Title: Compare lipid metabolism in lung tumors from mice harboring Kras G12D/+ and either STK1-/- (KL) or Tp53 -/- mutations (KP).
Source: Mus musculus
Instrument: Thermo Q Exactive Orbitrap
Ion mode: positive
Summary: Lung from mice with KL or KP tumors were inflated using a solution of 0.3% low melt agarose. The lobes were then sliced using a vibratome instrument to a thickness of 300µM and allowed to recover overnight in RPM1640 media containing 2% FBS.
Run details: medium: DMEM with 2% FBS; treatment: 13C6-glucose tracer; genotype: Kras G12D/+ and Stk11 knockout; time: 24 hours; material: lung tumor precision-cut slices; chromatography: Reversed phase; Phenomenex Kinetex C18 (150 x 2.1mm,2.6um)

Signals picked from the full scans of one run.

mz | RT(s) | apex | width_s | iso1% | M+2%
890.766 | 951 | 8.5e5 | 27 | - | -
680.597 | 951 | 8.5e5 | 5 | - | -
933.822 | 951 | 1.6e6 | 20 | - | -
830.699 | 951 | 9.3e5 | 12 | 59 | -
1709.526 | 951 | 7.8e5 | 23 | - | -
934.823 | 952 | 1.9e6 | 33 | - | -
902.780 | 952 | 1.2e6 | 13 | - | -
879.792 | 952 | 7.0e6 | 16 | 89 | -
930.750 | 952 | 6.9e6 | 29 | - | -
929.750 | 952 | 2.5e6 | 24 | - | -
907.771 | 952 | 2.3e6 | 16 | - | -
936.832 | 952 | 1.5e6 | 26 | - | -
899.860 | 952 | 1.3e6 | 17 | - | -
894.843 | 952 | 1.3e6 | 14 | - | -
932.844 | 953 | 3.9e6 | 27 | - | -
891.833 | 953 | 2.2e6 | 17 | - | -
1706.516 | 953 | 1.1e6 | 23 | - | -
883.744 | 953 | 9.9e5 | 17 | - | -
955.805 | 953 | 8.5e5 | 12 | - | -
944.717 | 953 | 8.4e5 | 23 | - | -
824.655 | 953 | 7.3e5 | 7 | - | -
953.836 | 954 | 8.9e5 | 17 | - | -
904.760 | 956 | 1.7e6 | 16 | - | -
932.756 | 956 | 1.3e6 | 26 | - | -
944.862 | 956 | 7.8e5 | 19 | - | -
937.835 | 956 | 1.7e6 | 28 | - | -
952.833 | 956 | 1.0e6 | 17 | - | -
1711.472 | 956 | 7.7e5 | 14 | - | -
1703.507 | 956 | 7.5e5 | 5 | - | -
892.776 | 957 | 1.0e6 | 19 | - | -
905.759 | 958 | 1.2e6 | 23 | - | -
934.851 | 958 | 9.6e5 | 17 | - | -
886.725 | 959 | 1.4e6 | 13 | 57 | 22
1707.519 | 959 | 1.2e6 | 19 | - | -
1712.475 | 959 | 9.6e5 | 21 | 64 | -
780.743 | 959 | 7.9e5 | 17 | - | -
751.715 | 960 | 4.5e6 | 26 | 32 | -
976.833 | 961 | 1.7e6 | 19 | - | -
865.795 | 961 | 1.4e6 | 19 | - | -
819.779 | 961 | 7.5e5 | 8 | - | -
750.712 | 962 | 7.8e6 | 27 | - | -
952.759 | 962 | 2.4e6 | 10 | - | -
680.633 | 962 | 1.3e6 | 20 | 45 | -
960.801 | 962 | 7.3e5 | 24 | - | -
955.769 | 963 | 2.7e6 | 11 | - | -
720.650 | 963 | 1.1e6 | 9 | 57 | -
805.746 | 963 | 9.7e5 | 6 | - | -
837.810 | 963 | 3.6e6 | 34 | - | -
857.768 | 963 | 2.1e6 | 16 | 59 | 27
839.816 | 963 | 1.5e6 | 35 | - | -
934.789 | 963 | 1.3e6 | 27 | - | -
891.798 | 963 | 1.2e6 | 19 | - | -
859.713 | 963 | 9.0e5 | 9 | - | -
832.716 | 963 | 8.0e5 | 11 | - | -
902.817 | 964 | 4.3e6 | 27 | 69 | -
886.785 | 964 | 5.0e6 | 22 | 63 | -
804.743 | 964 | 1.5e6 | 13 | - | -
863.784 | 964 | 7.4e5 | 6 | - | -
666.675 | 966 | 1.9e6 | 6 | 53 | -
871.846 | 966 | 5.8e6 | 18 | - | -
889.795 | 966 | 3.7e6 | 25 | - | -
868.777 | 966 | 1.0e6 | 21 | 54 | -
1685.466 | 966 | 9.8e5 | 16 | - | -
728.634 | 966 | 9.7e5 | 6 | - | -
862.784 | 966 | 9.2e5 | 19 | - | -
866.798 | 966 | 8.5e5 | 15 | 78 | -
874.856 | 967 | 3.9e6 | 18 | - | -
699.595 | 967 | 1.7e6 | 7 | 60 | -
552.506 | 967 | 1.3e6 | 12 | - | -
838.812 | 967 | 1.3e6 | 32 | - | -
744.592 | 967 | 3.7e6 | 7 | 50 | -
1692.491 | 967 | 1.3e6 | 14 | - | -
865.765 | 967 | 9.3e5 | 14 | - | -
1685.528 | 968 | 3.9e6 | 15 | - | -
727.565 | 968 | 2.9e6 | 6 | 52 | 15
876.862 | 968 | 2.7e6 | 19 | - | -
926.817 | 968 | 5.2e6 | 21 | - | -
870.702 | 968 | 2.5e6 | 21 | 53 | -
996.327 | 968 | 7.8e5 | 4 | - | -
1682.516 | 969 | 5.1e6 | 16 | - | -
1680.510 | 969 | 2.2e6 | 10 | - | -
1691.549 | 969 | 8.3e5 | 7 | 70 | 103
892.799 | 969 | 8.1e5 | 17 | - | -
873.853 | 969 | 5.8e6 | 18 | - | -
869.839 | 969 | 5.3e6 | 18 | 68 | -
875.859 | 969 | 5.0e6 | 16 | - | -
858.741 | 969 | 3.5e6 | 20 | - | -
877.866 | 969 | 3.4e6 | 19 | 51 | 57
873.713 | 969 | 3.2e6 | 24 | 37 | -
890.795 | 969 | 2.6e6 | 22 | - | -
931.775 | 969 | 1.7e6 | 10 | - | -
933.788 | 969 | 1.5e6 | 23 | - | -
863.785 | 969 | 1.0e6 | 12 | - | -
1684.464 | 969 | 9.9e5 | 9 | - | -
872.849 | 970 | 4.2e6 | 18 | - | -
888.791 | 970 | 1.2e6 | 19 | - | -
866.768 | 970 | 1.1e6 | 20 | - | -
551.503 | 970 | 3.2e6 | 37 | - | -
1688.477 | 970 | 2.7e6 | 16 | 73 | 89
564.543 | 970 | 9.7e5 | 40 | - | -
576.571 | 970 | 9.4e5 | 5 | - | -
893.801 | 971 | 2.2e6 | 22 | - | -
862.754 | 971 | 8.6e5 | 10 | - | -
1683.520 | 971 | 5.6e6 | 12 | 57 | -
1679.505 | 971 | 2.0e6 | 15 | - | -
1681.513 | 971 | 1.4e6 | 17 | - | -
575.503 | 972 | 7.2e6 | 19 | 40 | -
554.513 | 972 | 4.3e6 | 20 | 39 | 11
855.731 | 972 | 4.2e6 | 20 | - | -
1686.531 | 972 | 3.6e6 | 16 | 70 | 33
1687.473 | 972 | 2.9e6 | 16 | - | -
1691.486 | 972 | 1.8e6 | 17 | - | -
883.794 | 972 | 1.0e6 | 17 | - | -
895.806 | 972 | 9.5e5 | 23 | 53 | -
839.744 | 972 | 7.8e5 | 10 | 63 | -
981.784 | 972 | 9.9e5 | 7 | - | -
1686.470 | 972 | 8.8e5 | 13 | - | -
881.881 | 973 | 8.3e5 | 14 | - | -
872.710 | 973 | 6.1e6 | 25 | - | -
836.807 | 973 | 5.9e6 | 36 | - | -
894.803 | 973 | 1.4e6 | 18 | - | -
891.775 | 973 | 9.9e5 | 29 | - | -
840.820 | 973 | 7.9e5 | 19 | - | -
603.534 | 973 | 7.6e5 | 18 | - | -
871.762 | 974 | 2.1e6 | 11 | - | -
933.732 | 976 | 1.3e6 | 14 | - | -
859.746 | 976 | 1.2e6 | 16 | - | -
810.756 | 976 | 8.9e5 | 9 | - | -
869.698 | 977 | 4.4e6 | 21 | - | -
959.825 | 977 | 2.2e6 | 19 | - | -
1032.896 | 977 | 1.2e6 | 35 | - | -
552.507 | 977 | 1.1e6 | 9 | - | -
813.765 | 977 | 8.6e5 | 17 | 61 | -
682.689 | 977 | 8.5e5 | 7 | 48 | 82
622.649 | 977 | 8.0e5 | 6 | - | -
671.503 | 977 | 7.4e5 | 8 | - | -
934.735 | 978 | 8.4e5 | 13 | - | -
553.498 | 978 | 2.0e6 | 7 | 41 | -
640.679 | 978 | 1.1e6 | 7 | 38 | 70
867.773 | 978 | 8.3e5 | 27 | - | -
909.787 | 978 | 7.4e5 | 12 | - | -
570.524 | 979 | 4.8e6 | 7 | 44 | 13
958.822 | 979 | 2.9e6 | 19 | - | -
936.801 | 979 | 1.2e6 | 19 | - | -
865.798 | 979 | 8.6e5 | 3 | - | -
563.539 | 979 | 2.3e6 | 42 | - | -
880.776 | 980 | 1.1e6 | 17 | - | -
960.828 | 980 | 1.0e6 | 16 | - | -
979.843 | 981 | 7.5e5 | 3 | 40 | -
910.852 | 981 | 1.3e6 | 21 | - | -
538.527 | 981 | 8.0e5 | 26 | - | -
875.731 | 983 | 1.4e6 | 13 | - | -
630.618 | 983 | 1.2e6 | 15 | 58 | -
877.737 | 984 | 7.6e5 | 13 | - | -
874.727 | 985 | 2.4e6 | 14 | - | -
914.800 | 985 | 1.2e6 | 20 | - | -
939.811 | 985 | 1.1e6 | 23 | - | -
842.766 | 985 | 8.4e5 | 20 | - | -
909.848 | 985 | 4.2e6 | 27 | - | -
589.516 | 985 | 1.1e6 | 8 | - | -
687.624 | 985 | 9.3e5 | 14 | - | -
917.848 | 986 | 1.4e6 | 14 | 53 | -
921.861 | 986 | 1.0e6 | 16 | - | -
937.805 | 986 | 8.9e5 | 12 | - | -
924.869 | 986 | 8.0e5 | 16 | - | -
1033.899 | 987 | 9.4e5 | 18 | - | -
920.857 | 987 | 7.8e5 | 16 | - | -
537.524 | 988 | 2.2e6 | 30 | - | -
919.855 | 988 | 8.0e5 | 16 | - | -
597.488 | 988 | 7.3e5 | 7 | - | -
913.795 | 988 | 2.2e6 | 18 | - | -
907.815 | 988 | 2.1e6 | 18 | - | -
915.775 | 988 | 2.0e6 | 20 | 54 | -
863.746 | 988 | 1.4e6 | 19 | 73 | -
957.767 | 988 | 1.3e6 | 20 | - | -
841.765 | 988 | 1.3e6 | 22 | - | -
918.790 | 988 | 8.2e5 | 17 | 47 | 41
1454.011 | 988 | 7.5e5 | 10 | - | -
596.540 | 989 | 1.9e6 | 6 | 43 | -
923.868 | 989 | 9.9e5 | 16 | - | -
925.873 | 989 | 7.8e5 | 19 | 72 | -
922.724 | 989 | 3.8e6 | 25 | - | -
905.807 | 989 | 3.0e6 | 21 | - | -
998.817 | 989 | 2.7e6 | 29 | - | -
914.762 | 989 | 1.5e6 | 20 | - | -
685.617 | 989 | 1.2e6 | 11 | - | -
880.762 | 989 | 1.0e6 | 7 | - | -
884.773 | 990 | 1.6e6 | 13 | 47 | -
1471.037 | 990 | 9.8e5 | 10 | - | -
565.555 | 990 | 8.6e5 | 22 | - | -
915.840 | 990 | 3.3e6 | 17 | 49 | -
913.761 | 991 | 2.2e6 | 22 | - | -
944.819 | 991 | 9.1e5 | 19 | - | -
881.762 | 991 | 7.3e5 | 15 | - | -
684.613 | 991 | 2.2e6 | 14 | - | -
883.772 | 992 | 2.3e6 | 9 | - | -
923.727 | 992 | 2.2e6 | 24 | 35 | -
689.630 | 992 | 8.4e5 | 7 | 58 | 69
1128.315 | 993 | 7.7e6 | 7 | 99 | 96
860.796 | 994 | 2.4e6 | 17 | - | -
920.718 | 994 | 1.8e6 | 24 | - | -
958.771 | 994 | 8.3e5 | 14 | - | -
954.820 | 995 | 2.5e6 | 25 | - | -
940.809 | 995 | 1.2e6 | 25 | - | -
905.747 | 995 | 2.6e6 | 27 | - | -
747.684 | 995 | 2.3e6 | 21 | - | -
932.809 | 995 | 1.3e6 | 23 | - | -
529.498 | 996 | 7.1e6 | 7 | 42 | 10
956.864 | 996 | 2.2e6 | 36 | - | -
546.524 | 997 | 7.5e6 | 7 | 37 | 12
931.770 | 997 | 2.5e6 | 12 | - | -
861.799 | 997 | 9.0e5 | 14 | - | -
921.718 | 997 | 7.9e5 | 17 | - | -
931.805 | 998 | 2.1e6 | 16 | - | -
809.490 | 999 | 7.1e6 | 7 | 43 | 9
746.681 | 999 | 4.2e6 | 23 | - | -
900.745 | 999 | 3.5e6 | 15 | - | -
919.714 | 999 | 2.6e6 | 27 | - | -
978.828 | 999 | 1.6e6 | 47 | - | -
867.810 | 999 | 9.3e5 | 16 | - | -
993.732 | 999 | 7.7e5 | 13 | 60 | -
748.687 | 999 | 7.4e5 | 18 | - | -
978.757 | 999 | 1.8e6 | 14 | - | -
943.816 | 999 | 1.2e6 | 24 | - | -
928.758 | 999 | 9.8e5 | 9 | - | -
713.639 | 1000 | 1.3e6 | 17 | - | -
928.796 | 1000 | 9.0e5 | 10 | 77 | -
981.767 | 1000 | 8.9e5 | 17 | 37 | -
593.586 | 1001 | 7.6e5 | 5 | - | -
906.848 | 1002 | 7.3e6 | 37 | - | -
977.756 | 1002 | 2.6e6 | 19 | - | -
980.765 | 1002 | 1.6e6 | 15 | - | -
788.658 | 1002 | 9.2e5 | 7 | - | -
660.613 | 1003 | 7.6e5 | 36 | - | -
784.644 | 1004 | 8.7e5 | 7 | - | -
787.654 | 1004 | 1.4e6 | 9 | - | -
686.711 | 1005 | 9.4e5 | 8 | 51 | 89
680.691 | 1006 | 3.7e6 | 8 | 48 | -
909.785 | 1006 | 1.3e6 | 15 | - | -
684.704 | 1006 | 8.0e5 | 8 | 66 | -
915.812 | 1006 | 1.0e6 | 32 | - | -
715.645 | 1006 | 9.6e5 | 10 | 49 | 78
710.629 | 1006 | 8.8e5 | 14 | 57 | 56
555.513 | 1008 | 1.6e6 | 9 | - | -
867.776 | 1008 | 8.8e5 | 16 | - | -
724.717 | 1008 | 7.5e5 | 7 | - | -
572.540 | 1010 | 2.7e6 | 11 | - | -
912.800 | 1010 | 1.7e6 | 28 | - | -
959.746 | 1010 | 9.1e5 | 16 | - | -
846.756 | 1010 | 8.8e5 | 17 | 58 | -
907.774 | 1010 | 8.1e5 | 15 | 51 | -
957.860 | 1011 | 2.1e6 | 43 | 73 | -
930.791 | 1011 | 7.8e5 | 11 | - | -
955.849 | 1012 | 2.9e6 | 31 | - | -
696.649 | 1012 | 1.4e6 | 9 | - | -
505.498 | 1013 | 2.9e6 | 8 | 33 | 9
1002.828 | 1013 | 1.3e6 | 25 | 61 | -
573.543 | 1013 | 1.1e6 | 9 | - | -
522.524 | 1013 | 4.2e6 | 8 | 40 | -
661.613 | 1013 | 7.9e5 | 14 | 56 | -
884.787 | 1013 | 7.4e5 | 19 | 35 | -
830.759 | 1014 | 5.3e6 | 25 | 55 | -
647.573 | 1014 | 3.4e6 | 20 | - | -
535.508 | 1014 | 8.7e5 | 21 | 49 | -
881.778 | 1017 | 5.2e6 | 44 | 28 | -
648.577 | 1017 | 1.6e6 | 20 | - | -
1267.203 | 1017 | 9.2e5 | 15 | 78 | -
642.618 | 1018 | 2.2e6 | 17 | 45 | -
725.693 | 1018 | 8.2e5 | 16 | - | -
959.864 | 1018 | 7.5e5 | 23 | - | -
832.766 | 1019 | 1.2e6 | 20 | - | -
932.828 | 1019 | 8.0e5 | 18 | - | -
763.655 | 1020 | 8.1e5 | 8 | - | -
884.819 | 1020 | 3.5e6 | 21 | - | -
1738.561 | 1020 | 9.8e5 | 16 | 64 | -
760.644 | 1020 | 7.6e5 | 11 | - | -
956.766 | 1021 | 2.5e6 | 59 | - | -
893.849 | 1021 | 1.4e6 | 19 | - | -
602.522 | 1021 | 1.2e6 | 18 | - | -
897.720 | 1021 | 1.2e6 | 20 | - | -
833.770 | 1021 | 9.0e5 | 17 | - | -
885.822 | 1022 | 4.7e6 | 21 | - | -
604.528 | 1022 | 1.6e6 | 23 | - | -
907.806 | 1022 | 2.7e6 | 21 | - | -
1734.548 | 1022 | 2.2e6 | 17 | 126 | 71
905.799 | 1022 | 2.1e6 | 18 | 25 | -
1739.504 | 1022 | 2.0e6 | 17 | - | -
887.828 | 1023 | 5.6e6 | 25 | 66 | 85
883.813 | 1023 | 4.0e6 | 25 | - | -
954.847 | 1023 | 4.0e6 | 34 | - | -
834.791 | 1023 | 3.4e6 | 27 | 59 | -
891.841 | 1023 | 3.3e6 | 19 | 42 | -
575.503 | 1023 | 2.7e6 | 25 | - | -
601.519 | 1023 | 2.7e6 | 23 | - | -
899.729 | 1023 | 2.5e6 | 23 | - | -
1731.537 | 1023 | 1.4e6 | 15 | 122 | -
1736.493 | 1023 | 1.2e6 | 15 | - | -
722.665 | 1023 | 1.1e6 | 11 | - | -
888.798 | 1023 | 8.9e5 | 16 | - | -
578.523 | 1023 | 8.7e5 | 13 | - | -
1738.500 | 1024 | 1.0e6 | 16 | - | -
886.824 | 1024 | 4.4e6 | 24 | - | -
898.725 | 1024 | 4.1e6 | 28 | - | -
882.810 | 1024 | 3.2e6 | 25 | - | -
884.756 | 1024 | 3.1e6 | 28 | 30 | -
577.519 | 1024 | 2.5e6 | 31 | - | -
916.808 | 1024 | 2.2e6 | 27 | - | -
957.767 | 1024 | 1.5e6 | 18 | - | -
860.771 | 1024 | 1.2e6 | 14 | - | -
895.714 | 1025 | 5.5e6 | 25 | - | -
739.654 | 1025 | 3.1e6 | 9 | 45 | 32
919.818 | 1025 | 1.7e6 | 26 | 75 | -
580.529 | 1025 | 1.6e6 | 31 | 48 | -
935.802 | 1025 | 1.1e6 | 27 | - | -
933.791 | 1025 | 1.0e6 | 17 | - | -
605.532 | 1025 | 9.0e5 | 12 | - | -
873.776 | 1025 | 7.4e5 | 9 | - | -
578.512 | 1025 | 1.9e6 | 21 | 34 | -
576.507 | 1025 | 1.2e6 | 24 | - | -
1733.544 | 1026 | 1.3e6 | 14 | - | -
896.717 | 1026 | 3.4e6 | 27 | - | -
917.811 | 1026 | 1.4e6 | 25 | - | -
736.645 | 1026 | 1.2e6 | 12 | - | -
857.760 | 1026 | 1.1e6 | 17 | - | -
888.799 | 1026 | 1.0e6 | 12 | - | -
548.540 | 1027 | 2.2e6 | 9 | 36 | -
932.790 | 1027 | 1.5e6 | 18 | - | -
1740.506 | 1027 | 2.0e6 | 16 | 72 | 54
1737.497 | 1027 | 1.4e6 | 16 | - | -
1737.558 | 1028 | 1.4e6 | 14 | - | -
531.513 | 1028 | 8.8e5 | 8 | - | -
647.503 | 1029 | 1.1e6 | 26 | - | -
918.814 | 1029 | 1.0e6 | 14 | - | -
745.675 | 1029 | 7.6e5 | 9 | - | -
720.656 | 1029 | 2.9e6 | 19 | - | -
936.802 | 1029 | 1.1e6 | 36 | - | -
921.822 | 1029 | 7.9e5 | 27 | - | -
907.784 | 1029 | 7.4e5 | 26 | - | -
721.659 | 1031 | 8.3e5 | 13 | - | -
598.577 | 1032 | 7.6e5 | 10 | 45 | -
909.731 | 1033 | 1.7e6 | 20 | - | -
910.734 | 1034 | 1.2e6 | 19 | - | -
906.781 | 1035 | 3.8e6 | 33 | - | -
886.784 | 1035 | 2.2e6 | 27 | 72 | 27
937.872 | 1035 | 8.2e5 | 5 | - | -
746.664 | 1035 | 8.1e5 | 9 | 48 | -
889.794 | 1036 | 2.3e6 | 26 | 56 | -
723.605 | 1036 | 1.4e6 | 19 | - | -
911.789 | 1038 | 2.5e6 | 18 | - | -
936.867 | 1038 | 1.0e6 | 31 | - | -
913.795 | 1039 | 6.6e6 | 17 | 52 | -
974.816 | 1039 | 6.6e6 | 32 | 74 | -
910.786 | 1039 | 3.4e6 | 20 | - | -
980.863 | 1039 | 2.5e6 | 57 | - | -
854.759 | 1039 | 2.3e6 | 19 | - | -
883.785 | 1039 | 1.7e6 | 17 | - | -
1027.843 | 1039 | 9.0e5 | 22 | - | -
977.826 | 1040 | 7.3e6 | 28 | 58 | -
1024.833 | 1040 | 1.2e6 | 28 | - | -
855.763 | 1041 | 1.4e6 | 18 | - | -
806.759 | 1041 | 3.9e6 | 20 | 56 | -
722.665 | 1042 | 1.7e6 | 9 | 50 | -
1025.835 | 1042 | 9.1e5 | 25 | 46 | -
1007.874 | 1042 | 2.3e6 | 27 | 45 | -
981.867 | 1042 | 1.8e6 | 61 | - | -
1000.828 | 1043 | 1.3e6 | 26 | - | -
980.836 | 1043 | 8.8e5 | 16 | - | -
976.823 | 1044 | 2.3e6 | 31 | - | -
931.851 | 1044 | 5.9e6 | 34 | - | -
1005.868 | 1044 | 1.2e6 | 27 | - | -
1002.828 | 1045 | 1.4e6 | 19 | 49 | -
531.513 | 1045 | 8.3e5 | 8 | 41 | -
808.766 | 1045 | 7.8e5 | 18 | - | -
933.858 | 1046 | 6.8e6 | 35 | 57 | 36
932.766 | 1046 | 3.8e6 | 31 | - | -
902.817 | 1046 | 1.1e6 | 18 | - | -
945.729 | 1046 | 9.6e5 | 34 | - | -
929.757 | 1046 | 3.9e6 | 30 | 64 | -
998.817 | 1046 | 3.8e6 | 21 | 77 | -
765.670 | 1046 | 1.4e6 | 15 | 60 | -
548.540 | 1046 | 1.3e6 | 10 | - | -
933.769 | 1047 | 2.0e6 | 31 | - | -
1004.865 | 1047 | 1.6e6 | 23 | - | -
948.742 | 1048 | 9.8e5 | 13 | - | -
868.783 | 1048 | 1.1e6 | 25 | - | -
938.846 | 1048 | 7.8e5 | 43 | - | -
1001.827 | 1049 | 2.4e6 | 22 | - | -
889.761 | 1049 | 1.9e6 | 26 | 66 | -
984.896 | 1050 | 2.0e6 | 38 | - | -
934.822 | 1050 | 1.6e6 | 23 | 63 | -
1009.901 | 1050 | 1.4e6 | 50 | - | -
939.851 | 1051 | 8.9e5 | 28 | - | -
912.838 | 1051 | 2.1e6 | 28 | 71 | -
862.822 | 1052 | 4.4e6 | 24 | - | -
934.771 | 1052 | 7.7e5 | 31 | 26 | -
867.780 | 1053 | 1.7e6 | 25 | - | -
863.825 | 1053 | 2.6e6 | 25 | 34 | 24
563.539 | 1053 | 1.1e6 | 25 | 43 | -
953.756 | 1054 | 4.7e6 | 21 | 66 | -
932.860 | 1054 | 3.7e6 | 30 | - | -
